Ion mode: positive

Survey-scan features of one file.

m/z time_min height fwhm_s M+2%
230.893 0.04 3.7e3 2 -
263.928 0.06 2.4e3 3 -
232.930 0.08 7.1e3 16 -
199.188 0.08 2.9e3 3 -
255.000 0.08 3.8e3 3 -
158.964 0.09 5.7e3 16 -
307.912 0.10 2.3e3 7 -
126.993 0.10 2.4e3 6 -
230.893 0.11 3.0e3 3 -
258.979 0.11 2.4e3 9 -
208.942 0.13 2.4e3 3 -
220.172 0.15 3.1e3 4 -
199.190 0.18 2.5e3 14 -
204.050 0.19 3.3e3 3 -
282.910 0.20 2.8e3 12 -
291.964 0.21 3.1e3 3 -
236.992 0.21 3.1e3 4 -
255.003 0.22 4.1e3 8 -
204.046 0.22 3.7e3 12 -
220.169 0.22 3.3e3 11 -
216.086 0.22 2.5e3 5 -
271.916 0.23 3.6e3 5 -
177.950 0.23 3.1e3 12 -
291.968 0.24 3.6e3 14 -
263.932 0.24 2.9e3 15 -
325.919 0.25 2.4e3 7 -
98.962 0.26 8.0e3 2 -
156.991 0.26 5.7e3 1 -
271.920 0.26 4.8e3 4 -
230.889 0.26 4.5e3 12 -
115.964 0.26 2.9e3 2 -
149.953 0.26 2.6e3 2 -
100.958 0.27 3.0e3 2 -
295.123 0.27 6.3e3 2 -
297.116 0.27 3.9e3 2 -
305.153 0.27 2.9e3 2 -
357.079 0.28 3.3e3 2 -
259.143 0.28 2.4e3 2 -
203.225 0.29 1.2e4 2 -
289.491 0.29 2.3e3 3 -
313.170 0.29 2.3e3 2 -
129.138 0.29 9.9e3 2 -
146.167 0.29 9.5e3 2 -
388.657 0.29 2.5e3 2 -
369.685 0.30 1.0e4 2 -
319.160 0.30 2.4e3 2 -
285.089 0.30 1.3e4 1 -
274.968 0.30 7.6e3 3 -
258.982 0.30 5.8e3 3 -
145.009 0.30 5.5e3 1 -
287.090 0.30 5.3e3 1 -
124.041 0.30 5.3e3 2 -
262.959 0.30 2.3e3 3 -
146.030 0.31 1.3e4 2 -
244.002 0.31 1.2e4 1 -
151.036 0.31 1.1e4 2 15
239.969 0.31 1.1e4 2 -
82.014 0.31 9.3e3 2 -
198.942 0.31 7.6e3 3 -
178.122 0.31 7.5e3 2 -
262.010 0.31 6.2e3 2 -
100.548 0.31 5.8e3 2 -
323.094 0.31 5.4e3 1 -
244.168 0.31 5.3e3 2 -
372.262 0.31 4.8e3 2 -
125.039 0.31 4.7e3 2 -
225.991 0.31 4.7e3 1 -
186.036 0.31 4.4e3 2 -
186.635 0.31 4.2e3 2 -
216.953 0.31 3.9e3 2 -
168.026 0.31 3.2e3 2 -
177.572 0.31 3.0e3 2 -
168.567 0.31 2.8e3 2 -
164.068 0.31 2.7e3 2 -
171.045 0.31 2.5e3 2 -
199.614 0.31 2.2e3 2 -
299.045 0.31 8.7e3 1 -
261.157 0.31 4.7e3 1 -
171.151 0.31 3.8e3 3 -
295.810 0.31 3.4e3 2 -
276.160 0.31 2.3e3 2 -
503.240 0.32 5.5e3 1 -
317.054 0.32 4.0e3 1 -
169.096 0.32 1.1e4 1 -
494.981 0.33 1.3e4 1 -
376.975 0.33 9.3e3 1 -
361.002 0.33 9.3e3 1 -
188.176 0.33 8.3e3 2 -
472.824 0.33 7.2e3 1 -
475.078 0.33 7.0e3 1 -
662.903 0.33 6.8e3 1 -
209.049 0.33 6.7e3 1 -
327.055 0.33 6.5e3 1 -
646.929 0.33 6.3e3 1 -
456.846 0.33 6.2e3 1 -
200.042 0.33 6.2e3 2 -
338.846 0.33 6.1e3 1 -
322.870 0.33 5.5e3 1 -
540.813 0.33 4.8e3 1 -
630.955 0.33 3.5e3 1 -
226.952 0.33 3.4e3 1 -
524.838 0.33 3.4e3 2 -
388.860 0.33 3.3e3 1 -
252.884 0.33 2.6e3 1 -
662.738 0.33 1.4e4 1 -
730.727 0.33 1.2e4 1 -
594.750 0.33 8.8e3 1 -
306.988 0.33 8.6e3 2 -
606.948 0.33 6.5e3 1 -
284.140 0.33 4.7e3 1 -
106.950 0.33 4.5e3 1 -
598.844 0.33 3.1e3 1 -
392.951 0.33 2.4e3 2 -
197.101 0.34 6.3e3 2 -
179.092 0.34 3.8e3 2 -
212.853 0.34 1.3e4 1 -
203.933 0.34 1.2e4 1 -
196.879 0.34 1.0e4 1 -
217.940 0.34 4.9e3 1 -
366.905 0.35 9.7e3 1 -
162.958 0.35 5.5e3 1 -
157.110 0.35 3.9e3 2 -
180.905 0.35 3.7e3 2 -
170.092 0.35 2.3e3 2 -
495.934 0.35 1.3e4 1 -
467.974 0.35 1.2e4 2 -
169.987 0.35 1.2e4 2 -
483.950 0.35 1.1e4 2 -
414.004 0.35 1.0e4 2 -
369.032 0.35 8.6e3 1 -
290.149 0.35 7.8e3 2 -
514.341 0.35 7.4e3 1 -
374.100 0.35 7.3e3 1 -
304.163 0.35 7.0e3 2 -
305.004 0.35 6.8e3 3 -
346.212 0.35 6.4e3 2 -
630.951 0.35 5.9e3 2 -
451.996 0.35 5.8e3 2 -
350.930 0.35 5.5e3 1 -
301.187 0.35 4.5e3 1 -
614.976 0.35 4.5e3 1 -
419.230 0.35 4.4e3 2 -
151.048 0.35 3.9e3 1 -
473.314 0.35 3.8e3 1 -
359.125 0.35 3.6e3 2 -
499.928 0.35 3.5e3 2 -
442.009 0.35 3.5e3 2 -
398.033 0.35 3.5e3 2 -
399.146 0.35 3.5e3 1 -
332.199 0.35 3.2e3 1 -
390.209 0.35 3.0e3 1 -
380.703 0.35 2.7e3 1 -
403.236 0.35 2.7e3 2 -
259.117 0.36 1.0e4 1 -
331.199 0.36 6.3e3 1 -
565.029 0.36 5.1e3 2 -
125.001 0.36 5.1e3 1 -
544.351 0.36 5.0e3 1 -
288.986 0.36 5.0e3 1 -
268.985 0.36 4.9e3 2 -
473.945 0.36 4.5e3 1 -
424.005 0.36 4.5e3 2 -
361.186 0.36 4.1e3 1 -
608.965 0.36 4.0e3 1 -
386.964 0.36 3.7e3 2 -
420.018 0.36 3.5e3 1 -
163.973 0.36 3.3e3 2 -
431.240 0.36 3.1e3 1 -
329.006 0.36 2.9e3 1 -
315.206 0.36 2.9e3 2 -
402.966 0.36 2.9e3 1 -
261.951 0.36 2.8e3 3 -
533.264 0.36 2.7e3 1 -
652.083 0.36 2.6e3 2 -
373.034 0.36 2.6e3 1 -
310.042 0.36 2.6e3 1 -
460.258 0.36 2.5e3 1 -
391.197 0.36 2.4e3 1 -
387.130 0.36 2.2e3 1 -
520.281 0.36 2.2e3 1 -
103.039 0.36 2.2e3 2 -
102.055 0.36 7.3e3 2 -
276.157 0.36 4.0e3 2 -
409.003 0.36 3.6e3 2 -
356.020 0.36 3.5e3 2 -
383.083 0.36 3.4e3 2 -
338.033 0.36 3.2e3 2 -
340.022 0.36 2.9e3 2 -
335.076 0.36 2.8e3 2 -
313.034 0.36 2.5e3 2 -
375.990 0.36 2.5e3 2 -
235.024 0.36 2.5e3 2 -
334.037 0.37 9.2e3 2 -
261.104 0.37 8.9e3 2 -
160.098 0.37 4.6e3 2 -
255.068 0.37 3.5e3 2 -
243.028 0.37 2.6e3 2 -
414.976 0.37 2.5e3 4 -
364.049 0.37 2.4e3 2 -
138.055 0.37 7.6e3 2 -
